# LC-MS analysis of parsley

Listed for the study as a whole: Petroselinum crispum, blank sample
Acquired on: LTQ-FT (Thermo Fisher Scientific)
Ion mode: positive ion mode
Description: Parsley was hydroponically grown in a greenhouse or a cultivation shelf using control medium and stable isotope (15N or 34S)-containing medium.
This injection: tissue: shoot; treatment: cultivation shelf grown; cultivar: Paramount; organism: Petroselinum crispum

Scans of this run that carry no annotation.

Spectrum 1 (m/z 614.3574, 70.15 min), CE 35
300.3201 = 0.31
330.1336 = 0.27
361.3227 = 0.25
450.1962 = 0.26
492.5680 = 0.30
525.4360 = 0.26
539.2311 = 0.51
553.6071 = 0.46
567.5019 = 0.28
573.2603 = 0.30
582.2810 = 0.25
595.4517 = 0.80
596.3968 = 1.00
597.4187 = 0.31

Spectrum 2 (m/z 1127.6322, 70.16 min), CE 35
577.4800 = 0.22
803.7534 = 0.20
836.5846 = 0.30
890.5813 = 0.50
962.6367 = 0.24
964.7305 = 1.00
979.3898 = 0.64
982.5154 = 0.20
998.3940 = 0.42
1012.6073 = 0.24
1073.5336 = 0.18
1083.6809 = 0.26
1100.6083 = 0.21
1108.8053 = 0.53

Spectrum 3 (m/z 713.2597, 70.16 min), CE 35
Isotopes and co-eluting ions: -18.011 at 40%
270.0954 = 0.17
323.2322 = 0.35
550.5486 = 0.17
581.4691 = 0.17
612.8010 = 0.15
649.6577 = 0.24
652.4974 = 0.16
660.6323 = 0.21
669.6531 = 0.16
677.5012 = 0.26
694.6316 = 0.51
695.5726 = 1.00
696.8432 = 0.22
703.5774 = 0.17

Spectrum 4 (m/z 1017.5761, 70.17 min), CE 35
307.9732 = 0.56
622.5969 = 0.63
709.6551 = 0.53
726.5091 = 0.38
765.6444 = 0.52
815.9929 = 0.48
837.6416 = 0.45
854.3146 = 0.88
855.5085 = 0.61
887.6296 = 0.52
913.8024 = 0.35
951.0282 = 0.50
970.9631 = 0.72
999.2151 = 1.00

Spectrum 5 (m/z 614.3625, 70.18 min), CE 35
300.0276 = 0.13
315.2073 = 0.14
439.2023 = 0.12
461.5612 = 0.14
467.2363 = 0.21
539.3498 = 0.13
542.3945 = 0.16
543.3939 = 0.14
553.4327 = 0.16
554.2332 = 0.15
555.5549 = 0.20
595.3929 = 0.27
596.4534 = 1.00
604.4522 = 0.14

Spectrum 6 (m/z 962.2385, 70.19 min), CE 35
467.2914 = 0.59
583.2391 = 0.34
715.8566 = 0.33
753.5113 = 0.37
799.4254 = 0.26
803.7388 = 0.25
819.7095 = 0.24
825.3661 = 0.52
879.4763 = 1.00
915.9689 = 0.26
917.1702 = 0.85
925.7759 = 0.44
943.5311 = 0.33
944.5259 = 0.44

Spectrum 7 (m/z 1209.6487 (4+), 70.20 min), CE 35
439.0409 = 0.62
609.4844 = 0.32
707.4243 = 0.17
917.6930 = 0.23
978.2490 = 0.23
1029.5212 = 0.28
1046.5426 = 0.56
1089.0417 = 0.14
1165.3600 = 0.14
1171.2478 = 1.00
1174.0388 = 0.51
1191.5225 = 0.77
1194.6846 = 0.22
1228.1919 = 0.16

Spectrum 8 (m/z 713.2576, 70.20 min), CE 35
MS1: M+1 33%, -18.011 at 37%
322.9977 = 0.10
543.4228 = 0.10
629.5096 = 0.10
639.0456 = 0.44
651.4578 = 0.11
666.1019 = 0.18
669.1409 = 0.15
676.8815 = 0.16
682.5096 = 0.11
694.9021 = 1.00
695.8452 = 0.31
698.7036 = 0.15
701.9742 = 0.27
704.0159 = 0.18

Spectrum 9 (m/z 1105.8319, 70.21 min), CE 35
715.3199 = 0.57
778.9290 = 0.38
781.1630 = 0.48
839.2423 = 0.22
911.6375 = 0.39
925.5120 = 0.44
943.5212 = 0.51
979.9355 = 0.22
982.4512 = 0.30
1051.3767 = 1.00
1061.5649 = 0.33
1087.2812 = 0.60
1088.2957 = 0.23
1096.7913 = 0.38

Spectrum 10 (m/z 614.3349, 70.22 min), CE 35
329.2984 = 0.21
400.1202 = 0.15
451.8721 = 0.30
478.6619 = 0.32
480.3990 = 0.18
500.8360 = 0.19
534.3159 = 0.21
549.2296 = 0.17
569.7578 = 0.21
595.2781 = 1.00
596.4674 = 0.92
597.2196 = 0.15
600.1094 = 0.15
604.7472 = 0.29

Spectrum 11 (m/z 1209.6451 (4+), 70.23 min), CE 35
561.7256 = 0.17
889.1455 = 0.15
1019.3372 = 0.38
1029.3008 = 0.53
1047.0593 = 0.30
1062.5928 = 0.28
1090.0830 = 0.18
1155.6584 = 0.23
1173.6610 = 0.17
1178.9785 = 0.20
1191.7256 = 1.00
1284.2246 = 0.43

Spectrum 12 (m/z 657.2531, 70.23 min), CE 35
297.1767 = 0.07
426.8830 = 0.03
490.2963 = 0.06
492.2585 = 1.00
504.3220 = 0.69
522.2759 = 0.15
581.3153 = 0.08
597.2547 = 0.03
611.3997 = 0.07
621.5236 = 0.04
625.2553 = 0.13
629.4128 = 0.04
638.4858 = 0.06
639.4408 = 0.42

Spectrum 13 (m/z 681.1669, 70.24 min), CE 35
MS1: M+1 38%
286.0931 = 0.11
301.1519 = 1.00
343.2653 = 0.03
397.3040 = 0.03
463.2673 = 0.04
505.0237 = 0.05
549.2357 = 0.52
583.5668 = 0.02
591.3929 = 0.02
594.9684 = 0.06
644.6064 = 0.02
662.2637 = 0.08
663.0409 = 0.10
663.6652 = 0.05

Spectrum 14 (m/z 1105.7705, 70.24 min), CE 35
326.9641 = 0.26
502.5400 = 0.21
651.4079 = 0.34
763.5209 = 0.32
781.2222 = 0.26
795.6270 = 0.18
824.0654 = 0.29
827.7777 = 0.26
924.2748 = 0.54
1019.6234 = 0.21
1036.3074 = 0.35
1061.7640 = 0.46
1078.1821 = 1.00
1087.7448 = 0.83

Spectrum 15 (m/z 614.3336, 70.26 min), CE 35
313.9919 = 0.18
409.2223 = 0.41
439.0308 = 0.24
460.6932 = 0.20
463.1864 = 0.17
491.9404 = 0.23
525.4918 = 0.24
535.4458 = 0.24
568.1820 = 0.21
569.1838 = 0.19
581.3917 = 0.27
595.4655 = 0.74
596.4671 = 1.00
605.1063 = 0.22

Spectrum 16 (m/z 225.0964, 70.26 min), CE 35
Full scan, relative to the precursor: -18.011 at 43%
169.0495 = 0.05
183.0595 = 0.08
183.9991 = 0.13
189.0508 = 0.06
197.0959 = 0.03
207.0135 = 0.32
208.9919 = 1.00
210.1591 = 0.03
211.0498 = 0.11

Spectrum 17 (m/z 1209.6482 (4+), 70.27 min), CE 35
753.8743 = 0.40
840.9509 = 0.53
884.7324 = 0.61
885.4679 = 0.75
1043.2041 = 0.57
1047.4640 = 1.00
1093.5679 = 0.38
1100.5027 = 0.55
1102.4727 = 0.78
1173.7601 = 0.54
1289.1362 = 0.48
1343.9712 = 0.50
1357.8595 = 0.98
1756.8746 = 0.52

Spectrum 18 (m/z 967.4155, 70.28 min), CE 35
658.6060 = 0.38
703.1259 = 0.19
746.2045 = 0.24
747.1434 = 0.20
772.5871 = 0.22
845.7136 = 0.32
884.8156 = 0.20
917.3871 = 0.22
921.0644 = 0.28
926.5699 = 0.21
931.4149 = 0.20
941.7216 = 0.23
948.5603 = 1.00
955.8652 = 0.20

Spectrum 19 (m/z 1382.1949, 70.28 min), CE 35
939.5676 = 0.61
1014.4586 = 1.00
1255.4707 = 0.67
1346.0205 = 0.39
1363.4427 = 0.14

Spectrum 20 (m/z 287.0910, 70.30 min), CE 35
202.9698 = 1.00

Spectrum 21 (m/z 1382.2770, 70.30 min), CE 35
1052.7479 = 0.95
1057.7667 = 0.59
1190.4191 = 0.48
1363.8524 = 1.00

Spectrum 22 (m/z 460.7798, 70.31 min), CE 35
193.0553 = 0.15
295.1812 = 0.12
345.1617 = 0.14
347.8760 = 0.13
372.3598 = 0.15
389.4416 = 0.12
414.1990 = 0.32
419.0924 = 0.25
424.1508 = 0.16
425.0487 = 0.23
426.2455 = 0.12
442.2695 = 1.00
443.3364 = 0.58
451.3932 = 0.14

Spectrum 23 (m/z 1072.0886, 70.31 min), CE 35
409.4059 = 0.36
689.2314 = 0.35
716.8141 = 0.28
747.8026 = 0.34
761.2551 = 0.27
840.4698 = 0.46
843.0449 = 0.47
844.5435 = 0.47
899.0516 = 0.80
908.4490 = 0.65
917.6910 = 0.45
931.7769 = 0.42
1054.1323 = 0.38
1054.7445 = 1.00

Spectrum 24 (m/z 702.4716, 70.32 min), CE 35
486.8555 = 0.17
584.3519 = 0.19
616.4826 = 0.25
623.0891 = 0.16
624.4702 = 0.17
628.5833 = 0.24
632.3227 = 0.25
645.7422 = 0.19
648.9570 = 0.19
656.4044 = 0.20
666.3138 = 0.40
681.3022 = 0.19
684.1262 = 1.00
685.2845 = 0.21

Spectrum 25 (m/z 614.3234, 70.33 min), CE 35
219.0968 = 0.41
249.2861 = 0.40
358.4288 = 0.46
394.3936 = 0.40
425.2242 = 0.38
448.7071 = 0.41
479.2144 = 0.43
568.3467 = 0.86
569.5417 = 0.53
579.7303 = 0.50
581.6514 = 0.37
595.3885 = 0.97
596.2880 = 1.00
605.1448 = 0.41

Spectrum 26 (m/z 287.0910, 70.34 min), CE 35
202.9892 = 1.00

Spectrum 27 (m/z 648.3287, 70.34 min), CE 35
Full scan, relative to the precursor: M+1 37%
223.1686 = 0.10
274.1490 = 0.05
315.1581 = 0.06
327.1560 = 0.12
341.3881 = 0.11
373.2341 = 0.74
399.3635 = 0.07
416.2376 = 0.20
487.4421 = 0.09
502.3902 = 0.07
519.1984 = 1.00
573.3116 = 0.11
629.5406 = 0.23
630.4344 = 0.18

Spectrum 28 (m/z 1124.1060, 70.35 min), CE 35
681.2186 = 0.20
687.4589 = 0.24
775.3997 = 0.36
816.8735 = 0.19
875.4119 = 1.00
880.1450 = 0.38
892.2722 = 0.41
894.0398 = 0.20
947.5023 = 0.21
989.2344 = 0.26
1032.1462 = 0.24
1079.4374 = 0.34
1104.9482 = 0.25
1111.6162 = 0.28

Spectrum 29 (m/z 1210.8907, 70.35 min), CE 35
686.4014 = 0.11
885.6078 = 0.11
886.4980 = 0.15
930.0822 = 0.30
995.7782 = 0.17
1007.7588 = 0.56
1023.7562 = 0.13
1038.1725 = 0.12
1060.5541 = 0.71
1104.4091 = 0.38
1118.0430 = 0.62
1154.4775 = 0.41
1181.0540 = 0.15
1192.6479 = 1.00

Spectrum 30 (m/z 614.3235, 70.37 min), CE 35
249.2543 = 0.19
415.2957 = 0.21
427.3321 = 0.21
449.4129 = 0.33
522.3456 = 0.33
541.2593 = 0.23
567.2059 = 0.28
568.4534 = 0.33
570.1326 = 0.27
578.3465 = 0.28
595.4432 = 0.77
596.3265 = 1.00
597.2532 = 0.36
605.0447 = 0.24

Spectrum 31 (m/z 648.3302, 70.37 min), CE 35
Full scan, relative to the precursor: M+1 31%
223.1262 = 0.12
274.2071 = 0.05
309.2255 = 0.08
315.1774 = 0.06
327.2349 = 0.16
341.3138 = 0.14
373.2993 = 0.69
416.1827 = 0.17
444.2690 = 0.06
502.4587 = 0.09
519.2399 = 1.00
573.4031 = 0.09
629.3715 = 0.13
630.3466 = 0.11

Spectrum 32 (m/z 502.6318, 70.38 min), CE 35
350.7627 = 0.12
379.1374 = 0.10
389.3075 = 0.07
394.7817 = 0.09
456.2842 = 0.10
457.1796 = 0.24
458.3362 = 0.14
470.5187 = 0.14
471.6624 = 0.11
484.2951 = 1.00
485.4346 = 0.47
486.7603 = 0.08
493.1735 = 0.12
493.9079 = 0.12

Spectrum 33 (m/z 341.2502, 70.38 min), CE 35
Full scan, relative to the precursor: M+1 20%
121.0708 = 0.03
135.0626 = 0.03
146.8331 = 0.02
161.1239 = 0.02
247.2924 = 0.05
305.2554 = 0.03
323.2082 = 1.00

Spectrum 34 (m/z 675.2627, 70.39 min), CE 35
269.2210 = 0.44
490.2493 = 0.11
494.3933 = 0.20
512.3872 = 0.21
581.5430 = 0.14
583.2565 = 0.21
597.3478 = 0.25
613.3629 = 1.00
625.2934 = 0.25
631.2737 = 0.11
639.3506 = 0.63
642.4594 = 0.11
656.5043 = 0.37
657.3583 = 0.83

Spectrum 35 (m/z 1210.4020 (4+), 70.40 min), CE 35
469.6902 = 0.40
756.3412 = 0.21
867.2644 = 0.24
884.7751 = 0.27
885.3917 = 0.24
965.6770 = 0.59
1029.3057 = 0.96
1047.5294 = 0.69
1069.7346 = 0.26
1091.4495 = 0.41
1156.4147 = 1.00
1191.8379 = 0.40
1312.9709 = 0.44
1366.8696 = 0.41

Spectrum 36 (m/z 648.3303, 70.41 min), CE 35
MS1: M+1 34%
223.0900 = 0.08
315.1838 = 0.07
327.1924 = 0.11
341.1646 = 0.13
373.2013 = 0.75
374.2985 = 0.19
399.2283 = 0.10
416.1844 = 0.19
502.3127 = 0.07
519.2401 = 1.00
520.3906 = 0.29
573.4101 = 0.06
630.4926 = 0.08
631.4796 = 0.09

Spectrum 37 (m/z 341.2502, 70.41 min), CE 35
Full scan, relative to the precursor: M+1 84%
109.0452 = 0.03
121.0369 = 0.03
135.1019 = 0.03
247.2185 = 0.04
299.2004 = 0.02
305.3366 = 0.04
323.2467 = 1.00

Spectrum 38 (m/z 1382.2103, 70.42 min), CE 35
1284.3486 = 0.94
1324.8445 = 0.73
1337.5364 = 1.00

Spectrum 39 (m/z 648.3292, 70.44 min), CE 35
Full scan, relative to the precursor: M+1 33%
223.1139 = 0.09
315.1683 = 0.07
327.2133 = 0.14
341.2281 = 0.16
342.3343 = 0.06
373.2215 = 0.76
374.3094 = 0.23
399.3149 = 0.08
416.2462 = 0.21
502.3684 = 0.06
519.2302 = 1.00
520.1833 = 0.27
573.3829 = 0.10
631.3627 = 0.06

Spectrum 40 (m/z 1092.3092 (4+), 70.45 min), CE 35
678.6839 = 0.41
749.6273 = 0.26
832.3171 = 0.85
837.0974 = 0.28
865.5831 = 0.37
898.7853 = 0.28
924.8811 = 0.23
979.2705 = 0.29
1056.7174 = 0.38
1063.7461 = 0.31
1073.4937 = 0.69
1076.0835 = 0.22
1376.1398 = 0.70
1411.7570 = 1.00

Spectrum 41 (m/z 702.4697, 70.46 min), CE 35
349.7297 = 0.29
362.1684 = 0.19
394.2670 = 0.27
428.1399 = 0.19
505.5228 = 0.20
527.8986 = 0.23
539.7817 = 0.21
567.2532 = 0.35
582.7035 = 0.19
665.7425 = 0.27
666.4026 = 0.19
684.1878 = 1.00
685.2046 = 0.38
693.0401 = 0.26

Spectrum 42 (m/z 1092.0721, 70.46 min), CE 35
688.3820 = 0.21
695.1793 = 0.21
735.4275 = 0.37
890.9255 = 0.22
911.2461 = 0.19
928.3834 = 0.13
929.6929 = 0.17
975.1653 = 0.17
1039.0405 = 0.36
1045.5201 = 0.18
1057.7705 = 0.15
1063.4537 = 0.49
1064.9952 = 1.00
1077.4111 = 0.60

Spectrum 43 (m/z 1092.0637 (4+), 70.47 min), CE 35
930.5114 = 0.50
1016.5698 = 0.37
1048.8262 = 0.70
1066.5951 = 0.77
1073.6136 = 0.32
1105.5859 = 0.36
1143.2714 = 0.60
1192.2542 = 0.49
1221.0947 = 0.45
1222.9172 = 1.00
1313.7109 = 0.58
1393.3330 = 0.92
1411.7587 = 0.27
1788.1818 = 0.41

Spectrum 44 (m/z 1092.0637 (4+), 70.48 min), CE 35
752.5806 = 0.27
805.3601 = 0.34
823.3804 = 0.28
872.4695 = 0.32
929.0052 = 1.00
929.9930 = 0.39
989.7705 = 0.28
1054.0249 = 0.77
1061.6450 = 0.74
1073.4816 = 0.58
1076.8414 = 0.98
1148.7073 = 0.42
1466.5963 = 0.37
1831.0045 = 0.83

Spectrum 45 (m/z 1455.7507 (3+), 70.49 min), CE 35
876.1329 = 0.47
963.7714 = 0.23
964.6870 = 0.75
1035.2360 = 0.25
1285.2340 = 0.31
1303.7612 = 0.32
1305.4025 = 0.28
1376.0732 = 0.45
1383.7410 = 1.00
1392.0811 = 0.68
1436.6658 = 0.99
1649.0167 = 0.21
1658.1542 = 0.34
1659.9354 = 0.30

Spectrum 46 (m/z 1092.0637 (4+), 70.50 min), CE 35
582.1942 = 0.28
625.6129 = 0.26
767.4301 = 0.52
912.8466 = 0.69
929.3485 = 0.74
944.5989 = 0.28
956.7549 = 0.34
1006.3912 = 0.41
1026.9950 = 0.41
1049.6271 = 0.36
1073.1522 = 1.00
1074.3989 = 0.90
1076.0353 = 0.26
1375.4127 = 0.61

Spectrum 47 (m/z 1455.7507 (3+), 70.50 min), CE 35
865.0157 = 1.00
1334.1083 = 0.38
1376.1843 = 0.18
1403.0421 = 0.24
1506.8229 = 0.53

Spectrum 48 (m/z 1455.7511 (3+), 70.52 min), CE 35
1086.4915 = 0.35
1233.3250 = 1.00

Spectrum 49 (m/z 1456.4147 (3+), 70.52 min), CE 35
691.0931 = 0.26
1051.4874 = 0.29
1172.3270 = 0.32
1215.7639 = 0.26
1291.8931 = 0.73
1318.0929 = 0.30
1351.4257 = 0.52
1362.7809 = 0.68
1384.4485 = 1.00
1385.0555 = 0.36
1428.8485 = 0.69
1580.8627 = 0.74
1657.9681 = 0.82
1978.2385 = 0.41

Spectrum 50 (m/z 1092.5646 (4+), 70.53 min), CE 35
549.7083 = 0.52
656.5499 = 0.32
921.7069 = 0.35
941.9901 = 0.24
1023.9558 = 0.46
1061.3040 = 0.26
1143.4382 = 1.00
1347.6742 = 0.36
1362.6703 = 0.25
1392.5704 = 0.57
1411.4791 = 0.27
1412.3058 = 0.35
1605.2919 = 0.25
1714.7869 = 0.75

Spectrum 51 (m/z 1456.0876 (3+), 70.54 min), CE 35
614.0826 = 0.07
1280.6571 = 0.14
1439.0133 = 0.33
1459.0187 = 0.21
1589.9603 = 1.00
1655.6921 = 0.19
1675.2198 = 0.34

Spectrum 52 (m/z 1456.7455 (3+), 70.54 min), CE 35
658.4602 = 0.39
936.3860 = 0.48
943.6163 = 0.43
963.6997 = 0.40
1036.6647 = 0.45
1129.0618 = 0.81
1253.3967 = 0.77
1318.4254 = 0.68
1393.0212 = 0.60
1430.1796 = 0.39
1529.9968 = 0.44
1745.6611 = 0.44
1787.9645 = 1.00
1953.2159 = 0.67

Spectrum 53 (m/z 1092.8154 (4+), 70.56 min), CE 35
1026.3835 = 0.31
1036.0854 = 0.21
1049.2380 = 0.43
1059.7170 = 1.00
1114.9897 = 0.21
1143.6440 = 0.57
1215.0391 = 0.36
1221.3623 = 0.30
1222.9487 = 0.29
1280.6886 = 0.30
1337.0350 = 0.25
1362.9735 = 0.98
1393.2118 = 0.35
1411.9585 = 0.22

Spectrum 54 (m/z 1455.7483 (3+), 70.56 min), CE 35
514.2787 = 0.94
628.6425 = 0.66
1325.7097 = 0.73
1355.9919 = 0.57
1418.5138 = 0.49
1436.9105 = 1.00

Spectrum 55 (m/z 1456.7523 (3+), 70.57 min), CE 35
881.7085 = 0.29
1074.0048 = 0.43
1223.5599 = 0.45
1335.2153 = 0.39
1337.0020 = 0.30
1375.3049 = 0.49
1387.0032 = 1.00
1393.2113 = 0.44
1498.6886 = 0.40
1516.7933 = 0.33
1649.3005 = 0.42
1697.7456 = 0.30
1871.2616 = 0.32
1920.9215 = 0.36

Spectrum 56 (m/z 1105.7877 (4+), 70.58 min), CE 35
998.2194 = 0.10
1065.6367 = 0.12
1068.1467 = 0.12
1072.6287 = 0.21
1088.2178 = 0.14
1286.6487 = 0.11
1324.5007 = 0.39
1329.8140 = 0.17
1330.5548 = 0.72
1353.6842 = 0.10
1368.3440 = 0.18
1391.5330 = 0.31
1392.2468 = 0.16
1397.5084 = 1.00

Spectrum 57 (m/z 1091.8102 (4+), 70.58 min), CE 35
590.2755 = 0.68
737.7691 = 0.48
849.2314 = 0.97
851.9333 = 0.29
923.3727 = 0.44
954.9144 = 0.31
963.8853 = 0.20
978.9191 = 0.49
1019.6326 = 0.30
1027.8522 = 0.21
1073.1798 = 1.00
1074.6625 = 0.41
1082.5854 = 0.74
1237.4041 = 0.60

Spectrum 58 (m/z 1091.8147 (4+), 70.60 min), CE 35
1057.7332 = 0.12
1059.8416 = 1.00
1074.0869 = 0.14
1143.4617 = 0.13
1150.6233 = 0.11
1215.3094 = 0.15
1221.3052 = 0.23
1308.4061 = 0.14
1313.6709 = 0.16
1314.5167 = 0.12
1363.0647 = 0.86
1384.9366 = 0.26
1393.1000 = 0.33
1412.6671 = 0.14

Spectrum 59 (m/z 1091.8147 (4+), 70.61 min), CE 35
1011.3591 = 0.15
1022.7205 = 0.28
1054.9976 = 0.21
1059.5410 = 0.94
1105.9763 = 0.13
1143.4498 = 0.37
1144.1101 = 0.16
1192.6746 = 0.33
1221.4663 = 0.22
1280.3999 = 0.20
1314.2196 = 0.39
1363.1776 = 1.00
1393.5817 = 0.36
1412.2683 = 0.18

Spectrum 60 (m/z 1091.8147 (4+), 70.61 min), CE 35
742.6576 = 0.13
767.4451 = 0.25
777.3633 = 0.16
913.2344 = 0.25
944.9634 = 0.32
1004.3047 = 0.42
1023.3846 = 0.39
1027.8035 = 0.34
1032.7997 = 0.16
1058.2454 = 0.30
1059.4628 = 0.42
1063.5869 = 1.00
1073.3245 = 0.25
1075.2499 = 0.17

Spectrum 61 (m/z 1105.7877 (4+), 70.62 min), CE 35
1068.2821 = 0.21
1072.6240 = 0.39
1087.9143 = 0.23
1092.4259 = 0.16
1286.4412 = 0.33
1324.8656 = 0.45
1330.4408 = 1.00
1353.6385 = 0.25
1362.9047 = 0.16
1368.3406 = 0.17
1391.1195 = 0.25
1391.9127 = 0.62
1397.1006 = 0.57
1397.7043 = 0.91

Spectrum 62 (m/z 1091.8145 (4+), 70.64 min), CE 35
1011.5854 = 0.06
1059.4850 = 1.00
1066.0857 = 0.09
1073.4426 = 0.07
1105.9275 = 0.09
1143.6895 = 0.41
1192.5461 = 0.32
1221.7297 = 0.34
1280.5640 = 0.11
1314.2660 = 0.35
1363.1234 = 0.58
1393.2941 = 0.16
1412.3068 = 0.07
1658.5604 = 0.09

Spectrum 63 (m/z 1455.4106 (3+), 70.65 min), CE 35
696.0785 = 0.79
861.4243 = 0.99
1367.5507 = 0.66
1406.1855 = 1.00
1983.3733 = 0.75

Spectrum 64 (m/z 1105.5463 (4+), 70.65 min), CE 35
1063.5781 = 0.20
1068.0828 = 0.27
1072.1003 = 0.17
1072.7385 = 0.20
1216.9376 = 0.17
1318.7963 = 0.19
1324.4983 = 0.57
1330.2218 = 1.00
1331.0748 = 0.21
1362.4315 = 0.19
1368.5491 = 0.30
1391.5529 = 0.45
1396.9137 = 0.42
1397.5441 = 0.65

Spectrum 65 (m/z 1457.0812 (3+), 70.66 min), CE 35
1154.3563 = 0.41
1282.3248 = 0.30
1284.1670 = 0.65
1362.9739 = 0.42
1384.3867 = 0.34
1393.0527 = 0.59
1393.8586 = 0.69
1609.2137 = 1.00
1657.7875 = 0.74
1658.7111 = 0.36
1659.5291 = 0.44
1705.9065 = 0.33
1714.7367 = 0.30
1788.6603 = 0.34

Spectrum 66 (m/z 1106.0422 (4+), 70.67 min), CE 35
1065.9258 = 0.22
1072.7203 = 0.52
1088.4976 = 0.17
1324.5277 = 0.36
1325.2941 = 0.15
1330.0319 = 0.13
1330.6345 = 0.83
1353.3785 = 0.18
1368.2191 = 0.20
1386.2490 = 0.15
1391.5583 = 0.28
1392.3025 = 0.35
1396.9584 = 0.21
1397.7234 = 1.00

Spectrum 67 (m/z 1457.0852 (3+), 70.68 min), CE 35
888.6379 = 0.62
1271.5146 = 0.79
1280.2527 = 0.50
1336.6881 = 1.00
1403.9297 = 0.44
1412.9277 = 0.81
1434.8738 = 0.43
1555.8541 = 0.57
1582.8628 = 0.44
1619.9131 = 0.48
1649.9177 = 0.87
1811.0505 = 0.49
1910.3503 = 0.41
1970.7511 = 0.56

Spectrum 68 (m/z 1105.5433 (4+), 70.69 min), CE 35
1072.4277 = 0.11
1083.6655 = 0.10
1088.2742 = 0.09
1216.9734 = 0.08
1286.1230 = 0.17
1324.4767 = 0.46
1329.8262 = 0.16
1330.4459 = 0.67
1353.3175 = 0.17
1362.7635 = 0.16
1368.2383 = 0.14
1385.5333 = 0.08
1391.6503 = 0.38
1397.2799 = 1.00

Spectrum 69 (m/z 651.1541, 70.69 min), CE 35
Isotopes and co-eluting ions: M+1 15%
271.1228 = 1.00
433.0944 = 0.04
475.2878 = 0.04
519.1537 = 0.61
565.0651 = 0.06
632.3403 = 0.03
633.3472 = 0.03

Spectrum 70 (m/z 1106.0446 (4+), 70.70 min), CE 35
1068.2883 = 0.20
1072.6096 = 0.25
1088.1179 = 0.17
1092.7883 = 0.16
1286.5985 = 0.23
1324.6831 = 0.34
1330.1139 = 0.29
1330.7362 = 0.58
1353.5038 = 0.26
1368.5345 = 0.24
1391.6952 = 0.15
1392.3234 = 0.25
1397.0060 = 0.16
1397.6919 = 1.00

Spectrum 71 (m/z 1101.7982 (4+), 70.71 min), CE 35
994.1565 = 0.10
1084.0448 = 0.08
1206.1774 = 0.05
1211.6335 = 0.08
1254.7919 = 0.06
1319.1699 = 0.10
1319.7943 = 0.31
1325.3535 = 0.93
1357.6002 = 0.12
1363.2625 = 0.34
1386.4023 = 0.20
1387.0244 = 0.08
1392.2988 = 1.00
1392.9713 = 0.06

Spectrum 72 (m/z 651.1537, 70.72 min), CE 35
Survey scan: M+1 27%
271.1716 = 1.00
403.2950 = 0.03
433.1538 = 0.04
475.1081 = 0.03
519.1334 = 0.65
565.0319 = 0.05
633.2577 = 0.03

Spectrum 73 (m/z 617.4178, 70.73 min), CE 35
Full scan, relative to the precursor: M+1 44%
209.2054 = 0.04
221.1731 = 0.13
223.1232 = 0.05
225.1464 = 0.05
233.1288 = 0.03
287.3027 = 0.03
299.2083 = 0.03
364.2451 = 0.05
507.4359 = 0.03
511.3083 = 0.03
525.5195 = 1.00
581.4567 = 0.11
598.7902 = 0.06
599.4756 = 0.40

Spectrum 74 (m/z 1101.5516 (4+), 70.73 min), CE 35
1084.1896 = 0.10
1088.4949 = 0.08
1211.8121 = 0.07
1293.0054 = 0.06
1319.6189 = 0.26
1324.7700 = 0.13
1325.4965 = 0.91
1357.9579 = 0.08
1363.1737 = 0.19
1363.9210 = 0.08
1386.4280 = 0.23
1387.2128 = 0.10
1392.3949 = 1.00
1438.7335 = 0.07

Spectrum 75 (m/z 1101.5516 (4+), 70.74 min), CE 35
938.4899 = 0.11
939.5676 = 0.07
989.7397 = 0.06
994.2394 = 0.08
1083.8213 = 0.08
1168.9692 = 0.06
1211.7412 = 0.18
1319.3558 = 0.28
1325.1293 = 0.74
1357.5608 = 0.15
1363.1199 = 0.21
1385.8391 = 0.06
1386.5934 = 0.21
1392.1517 = 1.00

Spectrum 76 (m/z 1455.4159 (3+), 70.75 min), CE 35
804.0961 = 0.20
1034.5419 = 0.23
1045.8811 = 0.24
1271.6372 = 0.17
1357.7812 = 0.20
1376.1553 = 0.23
1384.6404 = 0.30
1393.9204 = 1.00
1412.4371 = 0.26
1507.8535 = 0.18
1581.4364 = 0.27
1650.2672 = 0.23
1693.8336 = 0.21
1715.2517 = 0.25

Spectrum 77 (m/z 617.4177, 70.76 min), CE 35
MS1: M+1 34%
197.0119 = 0.03
209.0700 = 0.03
221.1315 = 0.15
223.2086 = 0.03
225.1877 = 0.05
233.0763 = 0.03
299.3618 = 0.03
364.2972 = 0.04
391.3214 = 0.05
525.4807 = 1.00
563.6337 = 0.02
581.4300 = 0.10
598.7443 = 0.05
599.5909 = 0.31

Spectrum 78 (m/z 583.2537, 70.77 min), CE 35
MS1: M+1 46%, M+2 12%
280.1609 = 0.10
304.1608 = 0.18
366.2557 = 0.06
374.2576 = 0.06
402.2882 = 1.00
403.2914 = 0.15
510.2989 = 0.08
511.4587 = 0.07
521.3832 = 0.05
539.3862 = 0.12
555.3647 = 0.15
565.3318 = 0.27
566.3236 = 0.09
568.3964 = 0.08

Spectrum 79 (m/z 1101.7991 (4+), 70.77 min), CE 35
994.2539 = 0.07
1054.9331 = 0.04
1084.1223 = 0.11
1088.6954 = 0.09
1169.2188 = 0.05
1206.2473 = 0.05
1211.6382 = 0.06
1319.5070 = 0.30
1325.3153 = 0.93
1357.3339 = 0.12
1363.3234 = 0.27
1386.0995 = 0.08
1386.7865 = 0.18
1392.2959 = 1.00

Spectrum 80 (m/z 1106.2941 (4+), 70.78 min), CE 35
1065.9500 = 0.26
1072.7195 = 0.40
1088.4670 = 0.19
1286.8025 = 0.17
1325.0416 = 0.81
1330.5608 = 0.92
1331.2766 = 0.58
1353.6558 = 0.26
1368.5162 = 0.23
1369.2323 = 0.18
1391.7408 = 0.41
1392.4006 = 0.37
1397.5043 = 0.86
1398.1652 = 1.00

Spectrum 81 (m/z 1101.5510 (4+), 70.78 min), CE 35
938.5089 = 0.13
994.1316 = 0.06
1039.9318 = 0.05
1064.6439 = 0.06
1084.1512 = 0.13
1092.2710 = 0.07
1211.5968 = 0.15
1254.5828 = 0.05
1319.3738 = 0.16
1325.1560 = 0.80
1363.1317 = 0.16
1386.0084 = 0.09
1386.6210 = 0.13
1392.1443 = 1.00

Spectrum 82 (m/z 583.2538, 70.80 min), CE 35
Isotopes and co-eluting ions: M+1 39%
280.2581 = 0.09
304.2035 = 0.17
366.2681 = 0.06
402.2596 = 1.00
403.3035 = 0.17
510.3494 = 0.10
511.3621 = 0.08
521.3343 = 0.07
539.3865 = 0.14
555.3911 = 0.17
565.3517 = 0.25
566.3472 = 0.10
567.4812 = 0.08
568.4489 = 0.10

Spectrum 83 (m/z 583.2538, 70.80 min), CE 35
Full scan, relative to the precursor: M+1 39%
280.1547 = 0.11
304.1978 = 0.21
342.2037 = 0.06
402.2757 = 1.00
403.2923 = 0.41
404.2497 = 0.07
510.3210 = 0.08
511.4131 = 0.09
521.3038 = 0.06
539.3817 = 0.10
555.3828 = 0.15
565.3958 = 0.22
566.3746 = 0.16
568.3740 = 0.09

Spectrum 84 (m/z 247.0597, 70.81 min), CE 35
217.0639 = 0.03
232.0104 = 1.00

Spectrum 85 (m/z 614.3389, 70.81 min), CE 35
412.4101 = 0.20
424.8411 = 0.21
441.2977 = 0.29
446.3438 = 0.16
450.1955 = 0.24
479.9708 = 0.33
486.4180 = 0.24
523.4789 = 0.23
543.7807 = 0.24
568.1523 = 0.20
582.4351 = 0.67
586.3903 = 0.16
595.5368 = 0.84
596.5181 = 1.00

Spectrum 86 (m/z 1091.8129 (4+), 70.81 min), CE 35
1022.9580 = 0.16
1059.6537 = 1.00
1072.9941 = 0.26
1106.1514 = 0.27
1143.3776 = 0.23
1144.0469 = 0.41
1193.1536 = 0.14
1222.1014 = 0.20
1314.0786 = 0.26
1314.7625 = 0.11
1363.3381 = 0.82
1393.5350 = 0.32
1394.4209 = 0.22
1412.4867 = 0.53

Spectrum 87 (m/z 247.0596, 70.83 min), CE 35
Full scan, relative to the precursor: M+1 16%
216.9622 = 0.03
232.0091 = 1.00

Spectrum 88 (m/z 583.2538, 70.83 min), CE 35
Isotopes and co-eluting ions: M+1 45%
280.1688 = 0.08
304.1428 = 0.19
366.3115 = 0.06
402.2726 = 1.00
403.3024 = 0.32
404.4041 = 0.07
510.2500 = 0.10
511.4023 = 0.09
521.3377 = 0.07
539.3803 = 0.11
555.3856 = 0.14
565.3888 = 0.22
566.4157 = 0.14
568.4041 = 0.10

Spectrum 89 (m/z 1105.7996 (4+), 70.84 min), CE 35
1065.6799 = 0.18
1072.5250 = 0.40
1088.0060 = 0.23
1089.8875 = 0.22
1286.5037 = 0.30
1324.4005 = 0.32
1325.0250 = 0.40
1329.8824 = 0.31
1330.5959 = 1.00
1353.4235 = 0.30
1368.4308 = 0.36
1391.7883 = 0.64
1397.2090 = 0.97
1397.9052 = 0.50

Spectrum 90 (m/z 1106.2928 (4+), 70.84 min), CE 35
1066.2532 = 0.20
1068.3944 = 0.20
1072.9722 = 0.49
1087.1853 = 0.28
1286.4962 = 0.20
1324.9391 = 0.77
1330.2961 = 0.57
1330.9086 = 0.96
1353.4703 = 0.20
1368.8282 = 0.32
1391.9258 = 0.63
1392.7399 = 0.18
1397.5496 = 1.00
1398.2621 = 0.45

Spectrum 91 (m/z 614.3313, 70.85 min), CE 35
345.3605 = 0.19
413.0325 = 0.18
425.3086 = 0.21
446.7780 = 0.18
553.3300 = 0.24
554.5204 = 0.20
568.1586 = 0.16
570.3832 = 0.30
578.5947 = 0.20
581.4377 = 0.67
582.3915 = 0.33
583.6235 = 0.25
595.5443 = 0.68
596.2695 = 1.00
